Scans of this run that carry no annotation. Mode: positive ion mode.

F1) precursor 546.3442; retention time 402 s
{"ms2": [[184.0033, 39], [184.9874, 11], [186.0255, 5], [485.1167, 5], [526.2885, 4], [527.2963, 100], [528.2518, 90], [529.2372, 12]]}

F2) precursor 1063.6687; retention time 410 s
{"ms2": [[104.1068, 59], [184.0733, 100], [483.2479, 7], [484.2519, 10], [485.2542, 5], [502.3300, 8], [520.3400, 37], [526.3297, 8], [544.3398, 39]]}

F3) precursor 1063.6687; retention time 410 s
{"ms2": [[502.2763, 14], [520.2598, 81], [526.2697, 13], [534.2857, 5], [542.2487, 10], [543.3050, 15], [544.2639, 100], [558.3102, 6], [623.3486, 22], [647.3168, 24]]}

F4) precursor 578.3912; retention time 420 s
{"ms2": [[147.0132, 11], [165.1151, 17], [193.1460, 6], [211.0423, 8], [263.2442, 8], [279.2576, 12], [280.2269, 6], [355.2639, 6], [403.4716, 7], [421.3513, 8], [520.3676, 100], [523.4915, 7], [541.4900, 19], [542.4620, 16], [546.4880, 6], [559.4689, 94], [560.4286, 82], [561.3902, 7]]}

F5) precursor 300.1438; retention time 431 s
{"ms2": [[97.9060, 7], [100.1200, 8], [114.0883, 9], [152.0739, 17], [158.1891, 23], [165.1141, 14], [174.1450, 16], [178.9932, 6], [184.0311, 7], [217.1576, 8], [226.1273, 13], [245.1843, 8], [254.2798, 7], [258.2531, 10], [273.2500, 10], [282.2337, 100], [283.2137, 44], [284.0579, 17]]}

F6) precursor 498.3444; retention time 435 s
{"ms2": [[184.0387, 75], [185.0394, 37], [186.0602, 24], [479.3808, 26], [480.3462, 100]]}

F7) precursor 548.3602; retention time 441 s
{"ms2": [[183.9788, 17], [185.0091, 6], [487.1640, 5], [529.4027, 11], [530.3012, 100]]}

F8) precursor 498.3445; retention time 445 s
{"ms2": [[183.9695, 54], [184.9911, 26], [185.9504, 20], [480.2625, 100], [481.3049, 5]]}

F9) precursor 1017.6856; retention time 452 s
{"ms2": [[104.1068, 15], [184.0733, 100], [478.3297, 5], [496.3401, 27], [522.3559, 7]]}

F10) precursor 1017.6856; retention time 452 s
{"ms2": [[478.3348, 18], [496.3289, 100], [504.3219, 13], [510.4232, 7], [522.3400, 95], [536.3461, 5], [625.4108, 33], [679.3539, 6]]}

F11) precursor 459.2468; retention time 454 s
{"ms2": [[146.9044, 32], [313.2425, 34], [314.3250, 2], [335.2675, 5], [415.2430, 12], [441.2975, 6], [442.3395, 2], [459.2528, 100]]}

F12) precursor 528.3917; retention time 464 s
{"ms2": [[184.0312, 36], [510.3722, 65], [511.3531, 100]]}

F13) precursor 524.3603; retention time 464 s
{"ms2": [[184.0220, 23], [185.0128, 10], [186.0068, 6], [505.3419, 22], [506.3228, 100]]}

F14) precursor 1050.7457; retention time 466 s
{"ms2": [[104.1068, 56], [184.0732, 100], [504.3450, 9], [511.3887, 10], [522.3556, 52], [529.3990, 51]]}

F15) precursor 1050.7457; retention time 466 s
{"ms2": [[504.2380, 15], [511.2772, 16], [522.2767, 98], [529.2732, 100], [536.2853, 7], [543.3080, 6], [625.3523, 23], [632.3869, 25]]}

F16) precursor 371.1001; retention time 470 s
{"ms2": [[149.0448, 6], [266.9989, 55], [281.0508, 10], [285.0096, 100], [299.0616, 6], [339.0383, 5], [355.0699, 88]]}

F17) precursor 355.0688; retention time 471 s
{"ms2": [[266.9042, 100], [268.9814, 8], [284.9122, 33], [338.9321, 8]]}

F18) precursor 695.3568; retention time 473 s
{"ms2": [[184.1318, 100], [341.1494, 10], [343.0488, 19], [390.1160, 19], [403.3107, 13], [453.2950, 15], [518.4695, 17], [523.5602, 11], [562.1295, 10], [565.6207, 10], [607.3132, 55], [613.4514, 39], [631.5401, 10], [649.3849, 11], [650.3804, 14], [660.5215, 20], [663.3846, 15], [686.4971, 44]]}

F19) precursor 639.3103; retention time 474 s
{"ms2": [[393.0865, 5], [394.0896, 7], [395.0914, 7], [526.1838, 12], [527.1859, 28], [582.2458, 23], [583.2483, 100], [639.3118, 17]]}

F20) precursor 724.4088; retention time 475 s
{"ms2": [[406.0683, 9], [472.2281, 18], [545.3884, 7], [560.7950, 9], [585.7286, 8], [589.3506, 18], [594.5215, 12], [632.2979, 6], [637.2540, 59], [638.3076, 100], [652.2122, 9], [659.1307, 21], [676.4941, 7], [689.3665, 13], [690.4508, 8], [706.2482, 33], [707.0370, 27], [715.4474, 6]]}

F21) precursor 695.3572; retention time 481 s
{"ms2": [[184.0367, 84], [369.2739, 52], [415.8429, 19], [438.2645, 36], [451.2944, 36], [467.3405, 62], [521.9896, 21], [533.5029, 32], [563.3287, 27], [592.3165, 59], [599.5810, 19], [633.5894, 72], [635.5688, 27], [636.4078, 29], [637.5412, 100], [639.2467, 29], [664.9393, 79], [686.8388, 43]]}

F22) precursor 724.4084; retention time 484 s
{"ms2": [[184.0280, 16], [398.1250, 10], [482.5714, 11], [503.1810, 14], [518.2453, 13], [532.3340, 19], [570.3430, 11], [577.5496, 11], [593.2100, 17], [638.2772, 11], [639.2453, 34], [652.3708, 12], [664.2098, 11], [665.0382, 12], [682.5307, 19], [690.5159, 18], [706.4344, 100], [707.4313, 25]]}

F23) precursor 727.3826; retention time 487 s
{"ms2": [[369.1825, 14], [557.2062, 6], [613.2680, 43], [614.2722, 16], [669.3308, 100], [670.3344, 48], [671.3413, 4], [727.3849, 23]]}

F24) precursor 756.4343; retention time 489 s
{"ms2": [[111.0675, 6], [147.0457, 8], [168.2034, 7], [196.1306, 6], [277.8499, 6], [288.1864, 6], [293.9001, 8], [310.8609, 7], [360.7335, 6], [369.1830, 41], [442.3479, 7], [458.5421, 6], [520.7960, 7], [557.2075, 19], [600.7939, 7], [613.2687, 92], [669.3306, 100], [732.3057, 6]]}

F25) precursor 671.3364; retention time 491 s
{"ms2": [[181.0260, 19], [182.0293, 5], [245.0936, 6], [283.1089, 7], [284.1120, 7], [313.1198, 17], [314.1234, 19], [315.1253, 9], [369.1824, 48], [370.1854, 73], [371.1880, 43], [557.2064, 8], [558.2094, 36], [559.2119, 39], [613.2664, 6], [614.2720, 59], [615.2745, 100], [671.3377, 59]]}

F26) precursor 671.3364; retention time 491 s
{"ms2": [[369.2239, 5], [370.2231, 7], [558.2579, 8], [559.2249, 6], [613.5110, 17], [614.3674, 100], [615.2502, 87]]}

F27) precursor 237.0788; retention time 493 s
{"ms2": [[89.0310, 39], [95.1250, 34], [104.0268, 48], [105.0927, 9], [120.9672, 5], [123.0212, 9], [149.0922, 18], [163.1763, 35], [181.0979, 27], [195.0167, 24], [201.1933, 22], [207.0605, 8], [207.9888, 6], [218.0869, 28], [219.1045, 100]]}

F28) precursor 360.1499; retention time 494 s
{"ms2": [[113.9078, 7], [119.1175, 7], [151.0557, 7], [237.2654, 7], [240.2072, 34], [283.0386, 100], [298.0002, 5], [311.0437, 83], [324.8347, 5], [342.4070, 11], [343.0844, 38], [344.1508, 7], [348.0349, 10]]}

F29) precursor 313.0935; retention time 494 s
{"ms2": [[91.0384, 1], [107.0521, 4], [207.0323, 6], [208.0327, 6], [209.0287, 7], [210.0119, 1], [211.0082, 1], [223.0275, 7], [224.0278, 6], [225.0423, 15], [226.0435, 17], [227.0395, 19], [229.0192, 1], [241.0380, 8], [242.0384, 10], [243.0345, 11], [313.0962, 100]]}

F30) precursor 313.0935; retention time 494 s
{"ms2": [[73.0646, 10], [83.0714, 6], [89.0615, 10], [207.0085, 36], [207.9755, 42], [208.9933, 77], [210.0381, 6], [211.0543, 10], [223.0474, 48], [223.9808, 55], [224.9446, 100], [226.1064, 10], [227.0477, 27], [241.0735, 6], [241.9775, 26], [242.9959, 21], [249.1434, 5], [257.0792, 19]]}

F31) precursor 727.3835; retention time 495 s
{"ms2": [[100.9793, 6], [143.0681, 6], [149.9171, 5], [190.1487, 5], [248.9749, 7], [258.9868, 5], [281.7665, 5], [351.0635, 5], [369.1835, 21], [555.7051, 6], [557.2043, 21], [585.0302, 6], [613.2704, 58], [630.3422, 6], [669.3303, 100], [680.1613, 6], [702.2549, 6], [712.5688, 6]]}

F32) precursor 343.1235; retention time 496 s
{"ms2": [[109.0750, 24], [177.1588, 15], [189.1968, 10], [221.1624, 9], [223.0938, 100], [240.1365, 29], [241.0779, 14], [245.2414, 13], [255.2417, 15], [261.2318, 22], [283.0481, 15], [285.0518, 22], [293.2277, 17], [297.1429, 19], [299.1854, 16], [301.1365, 92], [325.2322, 25], [327.1172, 12]]}

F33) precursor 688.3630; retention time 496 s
{"ms2": [[184.0377, 22], [603.2396, 5], [670.3803, 8], [671.2986, 100]]}

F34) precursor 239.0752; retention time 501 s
{"ms2": [[83.0984, 7], [109.1232, 33], [110.0163, 6], [133.0559, 80], [136.9842, 18], [143.0359, 44], [151.1475, 69], [181.0015, 31], [193.1270, 24], [193.8389, 5], [194.9728, 58], [197.1894, 6], [211.1942, 15], [221.0422, 100], [222.0001, 6], [222.9404, 9]]}

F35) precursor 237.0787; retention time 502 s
{"ms2": [[81.0796, 5], [99.0367, 8], [112.0290, 6], [112.8643, 5], [122.9606, 7], [149.1380, 10], [171.1829, 16], [174.9243, 8], [176.9389, 12], [195.2085, 18], [201.2270, 13], [207.1383, 10], [218.0956, 15], [219.1116, 100]]}

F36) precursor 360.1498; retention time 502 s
{"ms2": [[85.0327, 14], [282.9691, 7], [300.8439, 7], [304.1652, 9], [311.2121, 36], [327.9409, 5], [343.1055, 100], [344.1532, 4]]}

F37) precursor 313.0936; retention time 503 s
{"ms2": [[91.0380, 1], [107.0521, 3], [207.0313, 3], [208.0330, 2], [209.0287, 8], [211.0087, 2], [223.0267, 3], [224.0273, 2], [225.0256, 9], [225.0403, 8], [226.0431, 5], [227.0393, 20], [241.0379, 4], [242.0379, 3], [243.0345, 12], [313.0956, 100]]}

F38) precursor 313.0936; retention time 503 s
{"ms2": [[95.0820, 13], [103.1042, 14], [180.9998, 12], [206.9366, 30], [208.2480, 24], [209.0379, 100], [210.1304, 10], [211.0113, 51], [223.0554, 15], [224.0640, 42], [225.0838, 80], [226.0120, 23], [227.1278, 20], [240.9004, 17], [242.9763, 19], [244.0730, 13], [281.2150, 81], [295.0589, 34]]}

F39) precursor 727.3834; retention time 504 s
{"ms2": [[99.0117, 4], [173.9438, 5], [184.0760, 4], [210.9474, 4], [298.7852, 5], [311.0857, 5], [369.1832, 9], [509.9371, 4], [521.7877, 4], [602.5250, 4], [613.2693, 35], [669.3324, 100], [711.3095, 5], [727.3844, 40]]}

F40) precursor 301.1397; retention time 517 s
{"ms2": [[106.0648, 1], [240.2321, 5], [301.1436, 100]]}

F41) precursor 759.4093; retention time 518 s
{"ms2": [[241.0628, 13], [245.0931, 19], [371.1964, 4], [401.2085, 100], [701.3594, 14]]}

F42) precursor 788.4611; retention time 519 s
{"ms2": [[241.0622, 7], [245.0937, 14], [401.2088, 100], [701.3577, 12]]}

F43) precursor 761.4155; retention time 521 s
{"ms2": [[138.8240, 6], [163.9382, 6], [184.0726, 23], [242.0638, 8], [245.0969, 11], [301.2158, 7], [307.2909, 7], [312.6663, 6], [336.4117, 6], [401.2085, 64], [402.2121, 100], [403.2142, 78], [431.3797, 7], [503.2552, 6], [570.0127, 6], [666.5137, 7], [702.3525, 9], [703.3638, 92]]}

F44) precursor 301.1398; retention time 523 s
{"ms2": [[106.0648, 1], [240.2320, 3], [245.0790, 1], [301.1429, 100]]}

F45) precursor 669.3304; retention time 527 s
{"ms2": [[181.0265, 21], [245.0944, 9], [283.1099, 13], [313.1205, 32], [314.1243, 4], [369.1832, 100], [370.1862, 16], [557.2078, 49], [558.2106, 12], [613.2698, 88], [614.2740, 23], [669.3328, 41]]}

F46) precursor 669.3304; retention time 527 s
{"ms2": [[369.2274, 16], [557.2079, 16], [613.3951, 100]]}

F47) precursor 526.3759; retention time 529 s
{"ms2": [[183.9898, 67], [184.9694, 31], [185.9889, 21], [508.3206, 100], [509.3532, 8]]}

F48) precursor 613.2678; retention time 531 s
{"ms2": [[181.0261, 7], [189.0312, 5], [227.0469, 6], [245.0939, 9], [283.1093, 13], [313.1199, 100], [369.1826, 29], [501.1440, 8], [557.2065, 83], [613.2688, 40]]}

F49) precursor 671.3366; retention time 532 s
{"ms2": [[181.0261, 19], [182.0294, 4], [245.0938, 6], [283.1094, 8], [284.1125, 7], [313.1201, 17], [314.1234, 16], [315.1254, 9], [369.1826, 49], [370.1858, 70], [371.1884, 44], [557.2079, 6], [558.2103, 33], [559.2122, 44], [613.2673, 5], [614.2726, 52], [615.2753, 100], [671.3387, 63]]}

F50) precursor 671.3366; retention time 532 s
{"ms2": [[369.0690, 5], [370.0892, 7], [371.0821, 4], [558.1032, 6], [559.0978, 6], [613.4749, 12], [614.2504, 74], [615.1256, 100]]}

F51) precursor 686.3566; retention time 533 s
{"ms2": [[327.0821, 7], [335.1821, 10], [357.1495, 9], [412.2039, 6], [431.9931, 7], [458.2787, 9], [520.1865, 10], [546.4439, 10], [569.3101, 11], [571.4197, 8], [590.7671, 7], [593.1265, 11], [601.1866, 8], [602.7015, 10], [625.9021, 6], [630.0688, 6], [668.5909, 33], [669.3757, 100]]}

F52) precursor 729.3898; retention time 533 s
{"ms2": [[371.2126, 7], [597.2900, 4], [608.6199, 6], [614.2201, 12], [644.3600, 10], [669.3921, 25], [670.3047, 100], [671.3115, 29], [711.4984, 12], [712.4706, 4]]}

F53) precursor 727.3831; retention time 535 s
{"ms2": [[229.1227, 11], [291.1709, 7], [307.0098, 19], [343.1097, 5], [511.3868, 7], [613.1199, 7], [637.2943, 14], [642.4206, 9], [656.4464, 5], [663.9918, 6], [667.5088, 47], [669.3820, 100], [670.7731, 16], [677.6241, 6], [709.3628, 25], [710.2219, 10]]}

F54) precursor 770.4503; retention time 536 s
{"ms2": [[102.1275, 100], [677.2674, 6]]}

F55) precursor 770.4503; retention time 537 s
{"ms2": [[488.2473, 21], [613.4487, 27], [640.4051, 36], [669.2966, 76], [677.3625, 21], [684.7752, 36], [685.4355, 100], [692.3629, 23], [693.4354, 36], [707.0396, 36], [709.2874, 24], [710.4579, 71], [711.3637, 58], [712.4700, 30], [734.3987, 22], [738.3351, 26], [752.3609, 70], [753.4596, 66]]}

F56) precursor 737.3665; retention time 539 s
{"ms2": [[613.2277, 12], [639.4715, 5], [669.2912, 100], [677.3358, 5], [737.3734, 46]]}

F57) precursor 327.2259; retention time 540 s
{"ms2": [[123.0889, 24], [133.0695, 21], [136.9787, 21], [181.1136, 15], [197.0278, 30], [215.2607, 13], [221.1055, 16], [250.9189, 71], [253.1334, 43], [267.3265, 58], [268.2646, 13], [269.2326, 13], [281.2408, 18], [283.1963, 14], [285.2646, 37], [295.1851, 13], [308.0458, 20], [309.1161, 100]]}

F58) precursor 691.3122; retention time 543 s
{"ms2": [[184.0732, 11], [185.0765, 1], [691.3135, 100]]}

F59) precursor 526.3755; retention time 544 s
{"ms2": [[184.0297, 21], [185.0700, 10], [186.0575, 5], [506.4503, 5], [507.3851, 27], [508.3560, 100]]}

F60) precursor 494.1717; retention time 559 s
{"ms2": [[123.0422, 5], [197.0542, 5], [291.2620, 5], [309.3118, 6], [349.8976, 8], [364.3108, 9], [408.2488, 7], [434.0939, 13], [435.3564, 7], [436.3741, 9], [445.1319, 27], [448.5509, 5], [458.4360, 10], [459.3218, 5], [475.4881, 24], [476.3784, 100], [477.3570, 32], [485.3458, 35]]}

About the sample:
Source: Homo sapiens
MS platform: LTQ Velos ETD
Clinical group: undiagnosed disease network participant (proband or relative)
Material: blood plasma
Method: LC-MS/MS lipidomics positive mode
Project: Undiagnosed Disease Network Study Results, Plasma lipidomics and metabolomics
